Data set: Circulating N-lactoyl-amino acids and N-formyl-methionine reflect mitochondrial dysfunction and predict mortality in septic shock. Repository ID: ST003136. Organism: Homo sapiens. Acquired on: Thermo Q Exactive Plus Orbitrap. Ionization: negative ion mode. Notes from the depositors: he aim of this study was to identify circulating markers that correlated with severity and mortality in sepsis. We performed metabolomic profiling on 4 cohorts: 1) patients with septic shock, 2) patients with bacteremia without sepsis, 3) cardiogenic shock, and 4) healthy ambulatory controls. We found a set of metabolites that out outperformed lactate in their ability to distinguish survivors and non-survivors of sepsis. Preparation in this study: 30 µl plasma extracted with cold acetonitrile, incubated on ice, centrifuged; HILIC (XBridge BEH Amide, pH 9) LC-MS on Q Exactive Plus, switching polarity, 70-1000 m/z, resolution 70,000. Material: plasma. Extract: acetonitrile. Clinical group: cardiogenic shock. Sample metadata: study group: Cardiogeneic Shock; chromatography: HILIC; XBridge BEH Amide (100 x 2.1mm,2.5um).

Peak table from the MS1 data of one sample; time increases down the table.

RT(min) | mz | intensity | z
3.34 | 312.909 | 2.1e5 | -
3.34 | 329.923 | 1.0e5 | -
3.34 | 94.030 | 6.2e4 | -
3.34 | 275.982 | 4.7e4 | -
3.34 | 236.928 | 4.4e4 | -
3.36 | 528.264 | 2.0e5 | -
3.36 | 197.958 | 1.8e5 | -
3.36 | 276.932 | 1.1e5 | -
3.36 | 367.055 | 5.2e4 | -
3.36 | 259.921 | 4.6e4 | -
3.36 | 286.912 | 4.5e4 | -
3.38 | 258.921 | 2.4e5 | -
3.38 | 346.093 | 1.0e5 | -
3.38 | 172.958 | 8.5e4 | -
3.38 | 310.116 | 7.9e4 | -
3.38 | 257.925 | 6.2e4 | -
3.38 | 200.951 | 5.2e4 | -
3.38 | 253.020 | 4.4e4 | -
3.38 | 282.052 | 3.2e4 | -
3.40 | 138.876 | 3.9e5 | -
3.40 | 136.878 | 3.3e5 | -
3.40 | 140.873 | 1.2e5 | -
3.40 | 325.004 | 7.6e4 | -
3.40 | 327.003 | 7.0e4 | -
3.40 | 187.020 | 5.7e4 | -
3.40 | 385.029 | 3.4e4 | -
3.42 | 245.078 | 2.8e5 | 1
3.44 | 185.022 | 1.4e5 | -
3.44 | 158.119 | 7.6e4 | -
3.44 | 195.011 | 7.0e4 | -
3.46 | 305.055 | 4.3e5 | 1
3.46 | 114.031 | 3.0e5 | -
3.46 | 193.014 | 2.0e5 | -
3.46 | 97.005 | 1.8e5 | -
3.46 | 137.036 | 1.1e5 | -
3.46 | 158.034 | 4.6e4 | -
3.48 | 293.055 | 9.1e4 | -
3.48 | 257.079 | 7.9e4 | -
3.51 | 217.062 | 8.4e4 | -
3.53 | 619.290 | 2.9e5 | 1
3.53 | 199.954 | 9.8e4 | -
3.53 | 232.925 | 4.9e4 | -
3.53 | 621.306 | 3.9e4 | -
3.55 | 215.015 | 2.6e5 | -
3.55 | 151.040 | 8.3e4 | -
3.55 | 597.306 | 4.5e4 | -
3.57 | 595.290 | 1.0e5 | -
3.57 | 217.012 | 9.3e4 | -
3.57 | 332.077 | 3.8e4 | -
3.61 | 183.053 | 4.0e5 | 1
3.61 | 77.016 | 2.8e5 | -
3.61 | 262.621 | 1.8e5 | -
3.61 | 243.135 | 1.7e5 | -
3.61 | 325.093 | 1.4e5 | -
3.61 | 180.053 | 1.3e5 | -
3.61 | 293.066 | 7.0e4 | -
3.61 | 526.249 | 5.9e4 | -
3.61 | 106.923 | 5.0e4 | -
3.63 | 462.178 | 6.0e5 | 1
3.63 | 199.038 | 3.3e5 | -
3.63 | 144.970 | 1.0e5 | -
3.63 | 350.089 | 7.5e4 | -
3.65 | 241.120 | 3.5e5 | 1
3.65 | 139.985 | 3.1e5 | -
3.65 | 252.088 | 1.6e5 | -
3.65 | 167.035 | 1.2e5 | -
3.65 | 99.926 | 1.1e5 | -
3.65 | 838.007 | 7.0e4 | -
3.65 | 313.093 | 6.3e4 | -
3.65 | 280.994 | 4.4e4 | -
3.65 | 295.228 | 3.9e4 | -
3.65 | 138.988 | 3.5e4 | -
3.65 | 335.102 | 3.4e4 | -
3.65 | 302.928 | 3.3e4 | -
3.67 | 299.081 | 3.3e5 | -
3.67 | 258.992 | 3.0e5 | -
3.67 | 288.779 | 2.5e5 | -
3.67 | 124.040 | 1.7e5 | -
3.67 | 215.033 | 1.4e5 | -
3.67 | 264.102 | 1.4e5 | -
3.67 | 146.028 | 1.2e5 | -
3.67 | 193.979 | 1.2e5 | -
3.67 | 301.078 | 9.3e4 | -
3.67 | 197.973 | 8.4e4 | -
3.67 | 311.078 | 8.1e4 | -
3.67 | 123.949 | 8.1e4 | -
3.67 | 290.776 | 7.0e4 | -
3.67 | 108.920 | 6.5e4 | -
3.67 | 134.013 | 6.4e4 | -
3.67 | 181.992 | 6.2e4 | -
3.67 | 217.030 | 5.9e4 | -
3.67 | 98.036 | 5.0e4 | -
3.70 | 128.035 | 7.3e5 | -
3.70 | 129.056 | 6.2e5 | 1
3.70 | 72.943 | 5.7e5 | -
3.70 | 70.946 | 5.6e5 | -
3.70 | 105.020 | 5.0e5 | -
3.70 | 261.008 | 3.7e5 | -
3.70 | 302.115 | 3.5e5 | -
3.70 | 140.976 | 3.5e5 | 1
3.70 | 119.045 | 3.0e5 | -
3.70 | 87.973 | 2.9e5 | -
3.70 | 126.031 | 2.8e5 | -
3.70 | 127.015 | 2.6e5 | -
3.70 | 283.083 | 2.5e5 | -
3.70 | 108.030 | 2.4e5 | -
3.70 | 481.245 | 2.0e5 | 1
3.70 | 89.970 | 1.9e5 | -
3.70 | 123.049 | 1.5e5 | -
3.70 | 112.015 | 1.4e5 | -
3.70 | 127.051 | 1.2e5 | -
3.70 | 125.946 | 9.3e4 | -
3.70 | 447.094 | 9.2e4 | -
3.70 | 201.113 | 8.8e4 | -
3.70 | 157.051 | 8.6e4 | -
3.70 | 121.033 | 7.2e4 | -
3.70 | 91.051 | 7.1e4 | -
3.70 | 126.020 | 5.9e4 | -
3.70 | 126.056 | 5.7e4 | -
3.70 | 146.046 | 3.9e4 | -
3.72 | 142.051 | 6.4e5 | 1
3.72 | 112.999 | 6.4e5 | 1
3.72 | 88.004 | 6.2e5 | -
3.72 | 145.051 | 4.8e5 | -
3.72 | 161.843 | 4.8e5 | -
3.72 | 166.018 | 4.5e5 | -
3.72 | 134.865 | 4.5e5 | -
3.72 | 144.067 | 4.2e5 | 1
3.72 | 112.986 | 4.1e5 | -
3.72 | 173.082 | 3.4e5 | -
3.72 | 201.802 | 3.3e5 | -
3.72 | 222.077 | 3.2e5 | -
3.72 | 158.082 | 3.1e5 | 1
3.72 | 159.066 | 3.1e5 | -
3.72 | 187.098 | 2.9e5 | -
3.72 | 130.051 | 2.5e5 | -
3.72 | 196.029 | 2.2e5 | -
3.72 | 136.863 | 1.9e5 | -
3.72 | 122.025 | 1.2e5 | -
3.72 | 248.096 | 1.0e5 | -
3.72 | 120.049 | 8.5e4 | -
3.72 | 217.036 | 8.5e4 | -
3.72 | 114.056 | 8.0e4 | -
3.72 | 140.047 | 7.1e4 | -
3.72 | 156.067 | 6.7e4 | -
3.72 | 156.030 | 6.6e4 | -
3.72 | 123.020 | 5.9e4 | -
3.72 | 140.036 | 5.9e4 | -
3.72 | 198.065 | 5.7e4 | -
3.72 | 121.045 | 5.5e4 | -
3.72 | 174.077 | 5.0e4 | -
3.72 | 192.067 | 4.7e4 | -
3.72 | 152.035 | 4.6e4 | -
3.72 | 303.233 | 4.4e4 | -
3.72 | 138.031 | 3.5e4 | -
3.74 | 131.035 | 7.7e5 | 1
3.74 | 196.048 | 7.1e5 | -
3.74 | 105.053 | 6.0e5 | -
3.74 | 217.096 | 5.8e5 | -
3.74 | 151.026 | 5.6e5 | -
3.74 | 144.030 | 4.5e5 | -
3.74 | 147.066 | 3.8e5 | -
3.74 | 151.007 | 3.4e5 | -
3.74 | 123.057 | 3.3e5 | -
3.74 | 273.008 | 3.0e5 | -
3.74 | 183.139 | 3.0e5 | -
3.74 | 159.030 | 2.9e5 | -
3.74 | 214.077 | 2.9e5 | -
3.74 | 357.083 | 2.8e5 | -
3.74 | 93.997 | 2.7e5 | -
3.74 | 79.958 | 2.7e5 | -
3.74 | 145.014 | 2.6e5 | -
3.74 | 279.233 | 2.5e5 | -
3.74 | 161.082 | 2.4e5 | -
3.74 | 72.993 | 2.2e5 | -
3.74 | 132.055 | 2.2e5 | -
3.74 | 275.024 | 1.8e5 | -
3.74 | 210.033 | 1.6e5 | -
3.74 | 186.114 | 1.5e5 | -
3.74 | 112.041 | 1.5e5 | -
3.74 | 177.023 | 1.3e5 | -
3.74 | 269.213 | 1.3e5 | -
3.74 | 260.033 | 1.3e5 | -
3.74 | 179.021 | 1.3e5 | -
3.74 | 251.021 | 1.2e5 | -
3.74 | 254.040 | 1.2e5 | -
3.74 | 278.113 | 1.1e5 | -
3.74 | 173.046 | 1.1e5 | -
3.74 | 217.072 | 9.5e4 | -
3.74 | 171.067 | 9.0e4 | -
3.74 | 185.082 | 8.1e4 | -
3.74 | 411.203 | 7.2e4 | -
3.74 | 297.062 | 7.1e4 | -
3.74 | 157.062 | 7.0e4 | -
3.74 | 259.083 | 6.9e4 | -
3.74 | 127.077 | 6.8e4 | -
3.74 | 141.031 | 6.4e4 | -
3.74 | 188.093 | 5.8e4 | -
3.74 | 90.011 | 5.6e4 | -
3.74 | 172.062 | 4.8e4 | -
